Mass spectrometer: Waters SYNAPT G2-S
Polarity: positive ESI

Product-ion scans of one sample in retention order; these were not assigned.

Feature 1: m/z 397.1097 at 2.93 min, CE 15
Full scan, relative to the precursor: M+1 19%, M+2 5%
105.072|36
107.088|33
115.050|37
115.058|38
115.964|33
119.088|39
124.004|49
125.107|33
142.979|41
151.108|39
155.052|74
161.985|34
163.122|34
165.139|46
177.215|35
206.115|41
210.087|41
215.071|39
219.102|37
220.100|68
221.082|100
223.094|36
225.811|50
234.083|34
246.083|37
267.989|41
289.771|54
295.122|50
303.046|58
315.036|62
318.366|34
328.086|38
330.943|34
338.182|45
343.129|37
346.161|53

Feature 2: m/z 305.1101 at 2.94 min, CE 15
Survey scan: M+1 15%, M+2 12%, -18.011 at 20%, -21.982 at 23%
107.074|24
123.052|40
136.094|20
141.073|38
146.043|22
147.983|31
148.076|20
149.061|51
150.056|16
151.046|23
152.032|29
152.064|20
159.047|22
161.027|27
167.029|56
167.072|39
171.081|16
172.022|22
175.981|17
178.057|17
179.071|22
180.066|49
180.072|97
184.011|19
184.041|16
184.993|33
193.019|23
203.974|16
205.964|27
221.084|18
221.988|16
224.061|17
238.755|26
239.934|31
251.105|26
305.112|100

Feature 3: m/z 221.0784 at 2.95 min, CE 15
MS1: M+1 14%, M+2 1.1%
105.034|66
116.064|28
117.066|30
123.042|36
124.089|34
128.062|38
129.068|48
131.087|94
133.031|66
133.095|40
133.915|44
133.981|30
136.054|32
145.066|58
145.072|40
147.046|32
149.112|30
150.029|52
150.102|36
150.113|66
151.035|34
152.066|36
157.063|58
160.076|54
161.104|32
163.018|28
164.109|84
165.071|58
176.034|100
182.098|30
184.097|32
192.046|68
203.038|40
204.066|46
207.092|39
207.099|34

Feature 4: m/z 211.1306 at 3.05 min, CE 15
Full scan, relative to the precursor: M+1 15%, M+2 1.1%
107.061|30
108.934|21
113.059|33
114.932|67
116.066|61
116.904|24
117.991|39
128.061|28
130.015|25
132.045|20
133.822|24
134.883|40
139.848|19
148.978|22
148.987|22
155.980|26
163.863|27
165.051|37
168.046|42
171.799|19
174.023|25
175.206|30
176.122|67
178.032|42
185.808|37
188.846|37
195.132|33
195.771|29
197.070|20
197.840|48
197.917|20
198.801|26
200.955|27
201.089|58
208.061|24
211.130|100

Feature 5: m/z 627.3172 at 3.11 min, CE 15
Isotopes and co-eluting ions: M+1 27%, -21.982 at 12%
189.055|4
262.192|1
274.143|7
275.146|2
275.151|1
450.174|3
451.177|1
569.313|24
570.316|7
571.314|1
627.317|100

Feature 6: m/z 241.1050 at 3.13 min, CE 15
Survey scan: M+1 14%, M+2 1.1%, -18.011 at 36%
100.972|64
103.036|38
104.051|28
107.050|100
119.084|45
120.954|68
124.008|36
141.064|56
141.071|47
144.081|31
144.088|51
147.054|38
147.188|72
148.954|36
149.911|66
151.921|32
154.072|57
156.891|34
157.919|38
163.010|30
163.053|51
175.043|53
177.064|74
181.088|30
183.027|30
187.063|47
193.086|68
194.074|49
196.043|91
197.060|49
198.053|47
198.111|81
209.069|94
215.084|43
215.094|43
223.115|38

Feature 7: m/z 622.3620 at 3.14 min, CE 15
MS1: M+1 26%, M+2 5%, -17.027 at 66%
103.078|2
122.100|3
123.046|3
123.088|3
133.085|5
147.047|3
152.105|5
161.061|13
175.074|2
189.055|48
191.073|5
195.068|3
207.063|6
218.154|3
221.084|3
227.080|2
231.069|3
272.844|2
274.144|100
308.810|3
323.146|4
331.950|3
353.067|4
360.089|3
425.218|3
431.156|4
434.157|3
435.071|3
436.107|3
450.174|60
486.152|3
545.164|2
548.418|3
560.211|3
576.099|2
605.337|6

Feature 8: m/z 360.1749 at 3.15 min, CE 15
113.939|34
121.104|50
124.971|34
135.047|100
139.014|45
141.072|36
147.044|53
149.988|38
165.051|34
166.006|59
173.876|33
174.000|43
179.032|69
181.063|41
183.114|36
185.080|33
185.135|38
196.100|33
199.113|33
203.884|43
211.097|43
217.271|53
219.083|52
222.092|38
227.971|33
231.139|36
232.138|79
263.871|34
267.996|48
277.081|53
283.105|50
302.110|69
305.100|60
306.155|50
325.817|50
342.382|48

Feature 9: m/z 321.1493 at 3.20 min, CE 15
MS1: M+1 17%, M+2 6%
112.023|55
124.007|100
133.102|59
145.102|38
149.018|40
152.026|53
153.069|45
160.044|38
162.029|66
172.985|85
177.024|38
181.103|47
190.049|53
192.036|40
194.096|45
203.038|47
203.069|83
213.131|87
225.160|40
226.099|96
226.108|60
227.848|53
237.019|96
238.072|51
238.106|40
241.046|49
241.922|100
249.965|40
268.811|40
270.196|77
270.802|62
270.859|47
275.133|43
291.049|70
301.101|55
321.154|52

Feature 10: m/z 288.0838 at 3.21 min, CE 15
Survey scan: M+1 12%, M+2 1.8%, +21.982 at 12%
116.059|40
119.017|45
124.038|34
128.060|53
142.077|38
145.098|37
145.103|28
149.907|36
150.095|33
151.090|36
153.993|100
157.897|28
160.080|59
162.057|79
163.008|35
163.108|40
170.059|55
170.110|95
173.133|56
174.881|33
190.065|31
194.111|34
195.073|28
200.046|55
200.987|38
206.002|40
210.874|32
211.147|65
215.043|34
231.954|38
233.017|56
235.080|51
241.049|31
249.019|36
250.132|28
250.906|28

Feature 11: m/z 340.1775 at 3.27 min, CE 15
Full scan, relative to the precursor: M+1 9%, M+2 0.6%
100.019|66
108.011|32
119.086|32
133.102|33
133.926|33
137.072|71
137.872|47
138.076|58
145.098|42
147.050|70
147.120|32
155.005|33
158.062|40
159.078|38
161.041|75
162.967|32
165.020|53
165.092|52
167.117|48
191.028|48
214.909|53
218.993|34
221.087|52
230.930|32
235.234|53
238.089|32
250.068|100
253.091|38
253.939|36
256.085|33
265.252|38
269.043|66
272.118|36
283.097|52
313.388|45
336.734|53

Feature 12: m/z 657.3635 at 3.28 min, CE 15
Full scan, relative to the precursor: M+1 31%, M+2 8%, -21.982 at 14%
130.068|1
137.036|1
176.962|1
198.024|1
269.913|1
290.071|1
305.158|1
351.066|1
366.406|1
445.659|1
451.913|1
481.043|1
483.716|1
492.934|1
513.840|1
517.182|1
523.230|1
524.201|1
539.864|1
555.560|1
575.127|1
594.186|1
601.947|2
620.316|1
633.267|1
639.263|1
657.364|100

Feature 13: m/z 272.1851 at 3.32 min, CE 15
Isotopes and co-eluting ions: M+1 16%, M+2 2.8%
105.071|61
107.016|59
120.976|100
121.066|55
125.019|43
129.071|63
132.884|48
136.075|43
137.004|39
137.872|41
146.912|52
147.042|43
148.994|48
158.060|56
166.081|70
170.006|72
171.867|39
173.929|56
174.063|39
174.912|57
176.963|69
177.041|87
182.097|54
189.991|44
191.991|39
206.973|89
209.829|43
214.040|44
215.104|46
219.075|56
226.152|81
231.016|44
233.011|41
233.114|65
247.195|44
259.048|48

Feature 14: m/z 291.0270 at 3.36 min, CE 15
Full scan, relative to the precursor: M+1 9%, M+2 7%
105.002|41
110.074|70
113.941|47
115.920|42
116.926|79
117.068|56
117.998|79
124.005|42
131.048|74
137.977|84
147.082|65
153.069|44
154.063|91
156.044|63
158.072|42
158.105|77
164.008|48
167.085|84
174.969|47
175.081|74
177.064|49
183.085|67
185.910|72
195.078|47
199.970|53
205.062|51
209.097|79
209.942|44
211.072|100
212.071|65
214.071|95
221.824|47
233.150|47
234.006|56
252.950|56
263.195|49

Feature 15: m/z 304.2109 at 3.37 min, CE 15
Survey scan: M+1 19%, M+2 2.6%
106.999|59
117.070|33
120.081|100
127.053|51
128.063|69
133.067|46
134.910|44
136.078|32
144.097|36
151.079|54
153.013|33
157.089|57
170.033|75
172.042|59
172.863|51
173.111|40
175.010|36
178.977|59
180.107|92
185.172|49
187.033|36
187.121|40
192.102|62
194.129|40
204.829|46
205.062|46
207.037|63
207.875|43
213.066|43
227.885|36
227.904|54
229.891|40
245.165|79
249.144|51
263.074|81
287.068|59

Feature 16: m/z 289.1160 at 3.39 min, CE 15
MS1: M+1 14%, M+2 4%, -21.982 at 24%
118.981|19
122.037|15
131.175|12
134.097|13
141.015|15
141.067|15
147.083|13
154.130|12
159.045|13
160.052|19
166.078|14
171.791|13
174.139|17
175.080|15
177.128|16
181.094|58
181.116|18
183.031|13
196.932|13
199.026|17
201.101|30
203.072|20
213.935|14
230.102|16
241.723|15
243.188|25
246.039|13
253.030|19
254.757|13
262.829|12
264.940|16
270.857|20
272.224|15
282.995|13
284.298|30
289.114|100

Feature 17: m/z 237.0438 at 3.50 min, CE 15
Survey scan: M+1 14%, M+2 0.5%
104.060|48
107.085|20
116.049|21
119.089|22
121.065|20
121.986|18
129.069|26
130.977|26
132.903|27
133.900|18
133.911|100
133.915|47
134.104|66
134.910|39
134.936|28
136.897|24
136.990|23
147.119|22
149.007|18
149.986|18
150.917|73
151.922|56
152.987|27
153.903|18
154.080|22
155.084|20
157.992|18
166.074|22
167.073|27
181.102|24
191.090|32
193.101|35
194.032|39
195.108|30
196.074|35
215.050|33

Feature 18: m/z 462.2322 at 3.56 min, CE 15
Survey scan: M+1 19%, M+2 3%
103.053|22
118.074|22
133.068|29
144.104|21
146.990|18
150.109|13
153.015|18
153.020|100
154.017|14
161.055|14
161.062|31
161.132|13
164.920|13
170.064|20
197.128|17
199.096|14
200.200|17
203.093|19
223.979|21
229.139|15
236.094|17
237.128|15
237.162|14
258.020|13
287.053|22
287.090|96
287.157|13
288.095|44
289.071|32
293.120|14
299.112|15
309.125|14
314.205|19
336.174|17
390.138|14
462.233|62

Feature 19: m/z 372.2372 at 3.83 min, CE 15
121.103|47
131.052|50
132.070|32
135.014|28
141.072|55
145.065|33
146.060|43
151.109|40
154.934|32
165.089|48
171.942|33
177.023|45
181.051|42
182.040|35
182.060|32
194.977|33
199.986|32
200.076|33
209.022|28
216.010|33
218.091|30
224.002|73
232.118|43
242.937|33
252.023|100
258.995|37
263.027|78
266.124|42
271.104|52
280.860|35
283.081|70
312.017|58
335.094|38
356.076|33
364.000|55
365.085|32

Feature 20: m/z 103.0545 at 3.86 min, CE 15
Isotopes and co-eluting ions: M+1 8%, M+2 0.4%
100.329|100

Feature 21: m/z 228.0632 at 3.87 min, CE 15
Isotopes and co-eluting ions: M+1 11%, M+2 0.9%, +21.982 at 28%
105.070|27
115.056|23
121.905|36
128.060|49
128.064|15
130.899|19
132.904|100
134.095|27
142.071|30
145.088|80
149.907|38
151.111|21
155.037|19
155.070|33
159.998|26
167.142|27
167.917|41
185.032|33
191.038|26
200.060|65
203.070|34
213.920|23
228.061|26

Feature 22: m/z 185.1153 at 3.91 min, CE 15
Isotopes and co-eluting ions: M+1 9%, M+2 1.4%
100.909|61
101.936|72
102.857|82
111.027|69
111.140|38
115.053|67
115.874|59
127.058|90
127.145|36
128.064|36
129.140|100
137.173|56
141.070|79
145.065|38
149.908|49
151.021|85
151.182|46
153.015|72
156.995|46
173.112|36
173.945|82
174.126|36
174.165|59
180.125|44
183.043|69
183.165|49

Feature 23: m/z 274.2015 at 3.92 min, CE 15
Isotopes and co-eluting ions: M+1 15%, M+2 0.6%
119.049|7
120.973|4
129.944|6
132.905|13
133.035|4
133.912|6
144.108|13
145.834|6
147.044|40
148.049|5
149.061|5
150.913|9
151.870|6
151.922|7
152.067|8
153.019|100
154.020|13
155.022|4
166.978|5
177.973|4
180.081|7
187.073|5
189.055|5
189.090|9
189.882|7
193.053|13
194.095|6
201.047|8
203.170|6
206.940|7
214.117|4
222.839|6
229.062|5
239.154|5
248.093|5
266.320|6

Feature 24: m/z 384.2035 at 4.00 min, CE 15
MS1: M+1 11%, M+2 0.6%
107.086|67
122.072|54
136.073|51
137.026|57
143.086|36
147.119|71
161.123|43
162.011|56
170.973|35
171.998|46
175.844|43
177.012|33
195.227|33
204.902|35
207.136|60
212.078|46
217.033|32
233.926|51
234.952|67
236.053|51
237.886|59
251.754|41
255.071|100
255.302|40
280.962|36
287.172|56
290.177|71
294.106|59
326.103|54
327.986|33
333.735|57
365.194|41
365.383|49
381.025|33
381.145|35
384.205|47

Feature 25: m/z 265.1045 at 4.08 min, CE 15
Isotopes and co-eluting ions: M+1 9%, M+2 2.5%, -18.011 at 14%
105.002|25
105.068|13
108.051|24
109.994|16
119.017|43
124.053|14
131.931|21
132.907|30
132.994|25
133.902|26
133.908|16
133.913|30
138.052|16
140.000|15
143.018|17
143.085|18
147.998|18
149.060|20
150.915|44
151.923|46
153.023|100
153.908|42
173.027|17
173.880|18
178.083|23
184.890|19
189.072|20
189.089|20
192.067|22
205.122|21
209.050|17
209.132|25
210.757|32
222.868|13
225.079|25
227.110|15

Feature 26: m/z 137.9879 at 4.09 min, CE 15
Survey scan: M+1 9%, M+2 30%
115.052|100

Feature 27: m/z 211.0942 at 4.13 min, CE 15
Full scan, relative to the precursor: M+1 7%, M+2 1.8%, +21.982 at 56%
100.931|55
101.113|55
105.069|99
110.989|72
114.004|79
129.066|78
130.979|55
133.983|100
138.963|59
148.084|79
152.070|83
152.978|72
153.070|48
161.120|66
165.071|58

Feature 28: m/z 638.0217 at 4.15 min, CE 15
114.093|25
133.063|21
144.078|43
145.059|100
159.115|32
175.120|40
199.073|25
199.111|23
214.081|61
232.091|38
268.165|21
285.160|23
299.157|20
303.166|27
367.208|20
417.254|26
426.251|24
459.288|21
486.307|22
492.272|19
508.291|23
509.251|19
526.301|44
542.274|24
543.324|23
544.316|36
557.810|27
564.230|35
590.001|21
600.307|21
613.369|27
626.690|30
628.841|31
632.017|64
633.911|45
638.028|26

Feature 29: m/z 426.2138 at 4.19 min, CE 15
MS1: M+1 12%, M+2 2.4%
101.963|14
109.981|14
123.882|12
129.070|19
146.942|16
149.910|18
157.850|15
157.899|12
177.978|11
208.210|11
219.102|14
232.171|11
233.086|15
239.136|24
253.141|11
254.057|14
264.878|22
277.123|17
289.717|17
298.912|13
308.356|11
340.904|11
349.926|15
357.823|11
362.099|14
365.317|15
366.272|18
373.024|23
379.883|14
385.200|13
395.672|13
400.388|18
402.707|11
409.887|12
413.830|11
426.219|100

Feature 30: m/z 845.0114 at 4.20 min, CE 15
205.077|32
282.189|32
286.178|44
350.076|26
358.816|31
393.254|40
426.424|47
497.019|48
500.286|41
511.222|31
512.495|51
527.213|100
542.385|46
554.413|32
590.261|30
591.903|39
616.218|40
624.521|46
641.100|38
645.688|61
649.672|30
656.785|57
658.109|41
665.238|36
671.605|37
684.454|30
687.944|27
708.419|34
721.831|39
730.324|28
803.445|45
809.604|60
822.695|55
830.703|40
831.376|55
843.379|63

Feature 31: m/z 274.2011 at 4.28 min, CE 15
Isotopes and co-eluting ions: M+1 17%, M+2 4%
114.968|39
119.089|39
130.047|41
130.064|59
132.075|43
132.902|60
133.914|73
136.124|43
141.066|34
145.967|39
150.915|89
155.087|41
170.061|45
171.117|38
173.132|38
175.150|39
176.076|36
177.075|45
185.090|100
185.107|39
186.024|59
187.003|50
192.957|71
193.053|49
193.058|89
193.996|43
199.149|39
199.974|39
200.928|48
202.035|57
210.966|45
211.002|43
211.070|55
217.056|46
220.065|48
259.090|73

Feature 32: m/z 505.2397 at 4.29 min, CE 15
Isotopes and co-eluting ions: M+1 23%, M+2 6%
109.980|76
112.990|47
114.036|65
140.069|40
144.105|55
149.097|37
154.999|44
181.963|39
185.043|48
195.105|58
204.031|84
209.097|42
223.134|45
230.049|48
231.143|48
242.022|100
262.086|55
282.078|61
283.141|58
288.126|44
295.084|45
329.139|42
331.184|42
333.128|78
339.154|68
347.095|37
355.922|58
364.018|56
439.013|60
445.071|37
449.013|45
462.159|55
464.991|39
488.035|44
505.236|50
505.247|37

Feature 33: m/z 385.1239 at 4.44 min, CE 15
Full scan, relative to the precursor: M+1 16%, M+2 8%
100.951|49
105.072|66
107.085|63
113.095|34
119.084|32
132.052|40
146.061|29
149.132|76
151.112|35
184.077|34
185.964|62
193.157|100
194.075|66
204.891|54
211.073|50
211.131|35
220.886|40
221.080|50
235.017|43
244.022|38
244.836|32
245.010|50
247.796|59
249.872|32
250.882|49
252.880|38
279.867|37
280.105|34
283.085|32
306.004|35
307.980|38
311.839|44
316.152|31
341.178|38
378.872|38
379.162|35

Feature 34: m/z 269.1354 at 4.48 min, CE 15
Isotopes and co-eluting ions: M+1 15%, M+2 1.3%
107.050|38
109.029|100
115.053|49
123.984|51
129.991|68
130.051|68
132.907|32
132.927|72
139.007|32
142.077|32
148.920|55
150.917|32
153.068|53
153.077|42
157.077|47
166.933|32
168.932|40
183.046|72
190.056|43
191.038|38
199.150|51
200.143|38
201.065|32
208.068|45
210.881|32
210.924|70
215.104|30
217.053|51
222.842|38
226.137|32
227.982|98
231.067|85
233.104|66
235.095|38
247.061|55

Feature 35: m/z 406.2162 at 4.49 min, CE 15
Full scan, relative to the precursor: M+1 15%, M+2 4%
105.073|48
109.102|52
122.992|44
134.906|56
135.105|100
143.086|43
145.099|56
146.104|71
172.884|52
173.098|42
173.130|44
177.127|52
178.999|50
187.036|48
191.038|73
198.858|67
218.048|52
231.101|71
233.147|54
241.160|40
245.987|44
249.103|42
258.099|81
285.910|75
286.833|48
322.099|62
326.081|69
337.048|40
340.798|46
372.171|71
375.075|54
386.857|42
387.437|38
389.773|56
393.222|69
406.214|73

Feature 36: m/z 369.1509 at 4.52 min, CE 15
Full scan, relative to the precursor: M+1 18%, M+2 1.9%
105.036|30
107.084|34
114.109|29
119.084|31
121.897|35
125.058|34
126.963|41
134.074|37
166.069|51
166.086|41
167.147|36
170.062|45
171.035|34
179.015|50
187.897|70
193.119|79
196.854|33
199.025|45
213.778|36
214.046|32
218.018|35
223.044|49
229.280|30
233.956|67
248.184|46
260.718|30
263.234|40
280.005|50
289.212|40
311.750|39
319.158|58
342.003|42
351.389|32
356.278|34
364.280|35
369.147|100

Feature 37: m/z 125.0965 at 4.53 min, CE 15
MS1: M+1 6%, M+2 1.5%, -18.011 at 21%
112.383|46
123.308|100

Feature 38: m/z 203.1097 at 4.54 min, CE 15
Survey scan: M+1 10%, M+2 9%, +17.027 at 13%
109.982|67
117.070|35
120.952|50
130.035|85
140.046|100
141.072|50
144.059|50
161.097|50
163.036|50
173.024|48

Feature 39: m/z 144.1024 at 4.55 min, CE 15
130.074|100

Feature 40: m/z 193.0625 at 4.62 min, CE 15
105.056|89
107.051|100
107.075|45
107.088|45
113.939|63
114.946|34
128.062|82
136.017|82
152.061|34
165.068|43
169.051|70
179.079|65
179.087|54
180.095|41
